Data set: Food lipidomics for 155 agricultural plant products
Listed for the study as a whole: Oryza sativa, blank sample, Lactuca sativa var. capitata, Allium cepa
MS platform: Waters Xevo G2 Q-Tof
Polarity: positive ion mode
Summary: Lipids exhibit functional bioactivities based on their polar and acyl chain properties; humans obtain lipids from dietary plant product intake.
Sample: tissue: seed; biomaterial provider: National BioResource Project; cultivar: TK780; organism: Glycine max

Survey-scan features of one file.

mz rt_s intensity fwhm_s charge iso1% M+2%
171.1020 34 1.1e3 5 - - -
249.2057 34 1.0e3 3 - - -
327.0079 34 5.8e2 6 - - -
923.5141 34 5.7e2 2 - - -
1071.5463 35 8.0e2 1 1 62 -
239.1214 35 7.4e2 2 - - -
259.1593 35 7.2e2 1 - - -
274.1635 35 7.2e2 2 - - -
253.1409 35 1.1e3 4 - - -
288.1797 35 1.0e3 5 - - -
211.0899 35 9.3e2 3 - - -
195.1020 35 8.8e2 3 - - -
297.2421 35 6.5e2 3 - - -
215.1233 35 6.2e2 2 - - -
243.1229 35 9.0e2 6 - - -
251.1253 35 8.7e2 4 - - -
269.1820 36 1.1e3 2 - - -
241.1405 36 7.5e2 5 - - -
171.1529 36 7.3e2 2 - - -
215.1286 36 6.9e2 4 - - -
257.1322 36 5.7e2 3 - - -
181.1211 36 6.9e2 4 - - -
197.1212 36 8.7e2 3 - - -
211.0956 36 8.5e2 7 - - -
169.1242 36 7.0e2 6 - - -
167.1076 37 1.2e3 12 - - -
267.1275 37 8.4e2 2 - - -
181.1267 37 6.4e2 3 - - -
269.2511 37 5.9e2 2 - - -
209.1119 37 1.1e3 2 - - -
190.9595 37 1.0e3 2 - - -
923.5155 37 6.3e2 3 - - -
273.1731 37 6.1e2 2 - - -
893.5023 37 5.8e2 5 - - -
101.0609 37 5.8e2 2 - - -
139.0747 37 9.4e2 4 - - -
276.1438 37 9.3e2 1 - - -
255.1585 38 1.2e3 8 - - -
115.0761 38 9.7e2 9 - - -
193.1451 38 7.0e2 4 - - -
229.1063 38 5.8e2 3 - - -
119.0856 38 6.3e2 3 - - -
244.1525 39 1.1e3 5 - - -
225.1152 39 1.0e3 2 - - -
156.0782 39 9.8e2 2 - - -
139.0569 39 6.5e2 2 - - -
304.1702 39 6.3e2 2 - - -
199.1342 39 6.0e2 4 - - -
237.1472 39 7.5e2 4 - - -
213.1468 39 7.3e2 1 - - -
221.1188 39 7.2e2 2 - - -
251.1244 39 5.9e2 5 - - -
1040.5386 40 1.6e3 5 - - -
170.1290 40 1.5e3 15 - - -
245.1363 40 8.3e2 3 - - -
111.0809 40 7.3e2 6 - - -
119.0933 40 7.3e2 3 - - -
181.0840 40 6.9e2 2 - - -
228.1293 40 6.4e2 2 - - -
151.0939 40 5.7e2 2 - - -
311.1791 40 7.7e2 3 - - -
195.1417 40 7.4e2 2 - - -
197.1521 40 6.2e2 4 - - -
127.0727 40 1.1e3 2 - - -
137.0958 40 7.7e2 4 - - -
179.1039 40 6.7e2 2 - - -
103.9515 40 6.1e2 2 - - -
157.0869 40 1.4e3 22 - - -
274.1660 40 1.3e3 4 - - -
267.1532 40 1.1e3 3 - - -
256.1579 40 1.0e3 1 - - -
304.1753 40 6.2e2 2 - - -
225.1825 40 5.9e2 1 - - -
234.1351 40 5.7e2 4 - - -
213.1126 41 1.2e3 7 - - -
201.1143 41 1.1e3 8 - - -
251.1727 41 9.0e2 4 - - -
281.1639 41 5.9e2 2 - - -
246.1720 41 1.2e3 4 - - -
239.1273 41 1.0e3 5 - - -
227.2026 41 8.5e2 3 - - -
253.1811 41 1.3e3 1 - - -
241.1384 41 1.1e3 2 - - -
181.1231 41 9.4e2 3 - - -
271.1532 41 8.8e2 2 - - -
269.1345 41 8.8e2 2 - - -
139.0463 41 8.0e2 3 - - -
225.0890 41 7.8e2 2 - - -
272.1531 41 7.4e2 2 - - -
262.1635 42 7.4e2 3 - - -
181.0879 42 6.4e2 3 - - -
237.1508 42 7.6e2 1 - - -
127.0764 42 7.5e2 4 - - -
187.0977 42 7.1e2 4 - - -
269.2446 42 7.0e2 4 - - -
129.1014 42 9.5e2 2 - - -
293.2102 42 6.8e2 1 - - -
193.1245 42 6.5e2 5 - - -
197.1549 42 5.9e2 3 - - -
171.1029 42 1.2e3 8 - - -
